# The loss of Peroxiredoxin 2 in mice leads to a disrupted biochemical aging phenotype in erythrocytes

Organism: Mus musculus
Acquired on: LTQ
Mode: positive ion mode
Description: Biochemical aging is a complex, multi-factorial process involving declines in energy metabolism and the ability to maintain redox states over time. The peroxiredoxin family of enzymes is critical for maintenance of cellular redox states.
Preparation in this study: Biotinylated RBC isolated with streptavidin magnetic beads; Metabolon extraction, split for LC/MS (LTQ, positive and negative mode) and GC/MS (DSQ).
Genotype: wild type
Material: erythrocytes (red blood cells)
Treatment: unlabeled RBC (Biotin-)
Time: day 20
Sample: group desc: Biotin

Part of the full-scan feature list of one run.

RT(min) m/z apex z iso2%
0.63 832.6 2.9e4 1 -
0.63 870.5 2.6e4 - -
0.63 807.4 2.4e4 - -
0.63 596.5 2.3e4 - -
0.63 639.5 2.2e4 - -
0.63 970.5 2.2e4 - -
0.63 600.7 2.1e4 - -
0.63 742.1 1.9e4 - -
0.63 986.4 1.8e4 - -
0.63 588.5 1.8e4 - -
0.63 657.6 1.8e4 1 -
0.63 444.7 1.7e4 - -
0.63 554.5 1.4e4 - -
0.63 842.1 1.4e4 - -
0.63 229.1 1.4e4 - -
0.63 725.9 1.3e4 1 -
0.63 898.4 1.3e4 - -
0.63 570.7 1.2e4 - -
0.63 704.5 1.1e4 - -
0.64 662.5 8.6e4 1 -
0.64 834.5 8.2e4 1 -
0.64 866.3 8.1e4 1 -
0.64 294.9 7.8e4 1 19
0.64 564.6 7.5e4 1 25
0.64 580.6 7.4e4 1 -
0.64 664.5 7.2e4 1 -
0.64 514.7 7.0e4 1 22
0.64 850.4 6.8e4 1 -
0.64 784.6 6.3e4 1 -
0.64 211.2 6.0e4 - -
0.64 632.6 5.9e4 - -
0.64 816.5 5.4e4 1 -
0.64 594.6 5.4e4 - -
0.64 616.6 5.3e4 - -
0.64 700.6 4.8e4 1 -
0.64 734.6 4.3e4 1 27
0.64 512.7 4.3e4 - -
0.64 360.8 4.0e4 - -
0.64 882.5 3.8e4 1 -
0.64 362.8 3.8e4 - -
0.64 706.7 3.5e4 1 -
0.64 650.7 3.3e4 - -
0.64 678.5 3.2e4 - -
0.64 746.5 3.1e4 - -
0.64 718.6 3.1e4 - -
0.64 802.5 3.1e4 - -
0.64 901.6 2.9e4 - -
0.64 622.3 2.8e4 - -
0.64 876.6 2.8e4 - -
0.64 418.4 2.8e4 - -
0.64 689.6 2.7e4 - -
0.64 824.7 2.7e4 - -
0.64 690.6 2.7e4 - -
0.64 934.5 2.6e4 1 -
0.64 672.6 2.5e4 - -
0.64 680.6 2.5e4 - -
0.64 605.5 2.5e4 1 -
0.64 607.5 2.4e4 - -
0.64 859.7 2.3e4 - -
0.64 884.5 2.3e4 - -
0.64 858.7 2.3e4 - -
0.64 532.7 2.1e4 - -
0.64 808.5 2.0e4 - -
0.64 691.7 2.0e4 1 -
0.64 659.6 1.8e4 1 -
0.64 820.6 1.8e4 - -
0.64 733.3 1.7e4 - -
0.64 604.5 1.6e4 - -
0.64 810.6 1.4e4 - -
0.64 900.7 1.4e4 - -
0.64 688.5 1.3e4 - -
0.64 668.7 1.2e4 - -
0.64 573.8 1.2e4 - -
0.64 819.5 1.2e4 - -
0.64 758.6 1.2e4 - -
0.64 710.1 1.2e4 - -
0.64 429.2 1.1e4 - -
0.64 376.6 1.1e4 - -
0.64 618.7 1.1e4 - -
0.65 213.1 4.5e4 - -
0.65 598.0 3.1e4 - -
0.65 791.4 2.5e4 - -
0.65 792.6 2.4e4 1 -
0.65 636.4 2.4e4 - -
0.65 568.4 2.4e4 - -
0.65 571.7 2.4e4 - -
0.65 656.5 2.2e4 - -
0.65 599.9 2.2e4 - -
0.65 781.3 2.1e4 - -
0.65 500.8 2.1e4 - -
0.65 589.7 2.1e4 1 -
0.65 537.3 2.1e4 - -
0.65 538.6 2.1e4 1 -
0.65 722.7 2.1e4 - -
0.65 536.5 2.0e4 - -
0.65 448.0 2.0e4 - -
0.65 702.7 1.9e4 - -
0.65 790.6 1.8e4 - -
0.65 556.7 1.8e4 - -
0.65 304.0 1.8e4 - -
